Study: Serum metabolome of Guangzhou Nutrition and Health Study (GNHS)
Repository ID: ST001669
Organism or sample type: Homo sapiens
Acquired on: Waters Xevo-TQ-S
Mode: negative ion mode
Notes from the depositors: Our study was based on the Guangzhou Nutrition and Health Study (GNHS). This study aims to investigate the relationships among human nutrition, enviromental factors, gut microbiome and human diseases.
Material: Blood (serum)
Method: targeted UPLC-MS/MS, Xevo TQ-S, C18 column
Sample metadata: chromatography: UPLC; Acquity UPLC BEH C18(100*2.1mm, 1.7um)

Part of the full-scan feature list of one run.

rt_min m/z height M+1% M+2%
3.66 268.000 6.8e4 - -
3.68 259.900 7.7e3 - -
3.68 265.000 8.3e3 - -
3.74 264.000 9.8e4 - -
3.76 268.000 1.1e3 - -
3.77 265.000 3.9e3 - -
3.77 208.000 8.3e3 - -
3.79 320.096 3.3e5 - -
3.79 313.900 9.6e4 - -
3.86 288.800 2.0e5 - -
3.86 284.000 2.2e4 - -
3.86 268.000 5.3e3 - -
3.87 208.000 4.2e4 - -
3.88 237.800 1.3e5 - -
3.88 283.800 3.1e4 - -
3.89 265.000 3.0e4 - -
3.90 264.000 1.8e4 - -
3.95 265.000 2.4e4 - -
3.96 208.000 1.5e4 - -
3.97 302.000 4.6e3 - -
4.01 264.000 2.4e4 - -
4.02 265.000 4.1e5 - -
4.08 355.100 4.8e3 - -
4.10 264.000 2.0e4 - -
4.11 284.000 1.0e4 - -
4.13 265.000 4.7e6 - -
4.13 268.000 2.9e6 - -
4.14 208.000 7.5e3 - -
4.15 253.900 3.9e3 - -
4.16 284.000 1.4e5 - -
4.18 264.000 2.7e4 - -
4.19 208.000 8.1e3 - -
4.23 264.000 1.7e4 - -
4.26 252.000 2.7e5 - -
4.30 237.800 3.8e6 - -
4.31 355.100 2.5e4 - -
4.32 268.000 2.4e4 - -
4.33 264.000 2.8e4 - -
4.35 268.000 6.5e3 - -
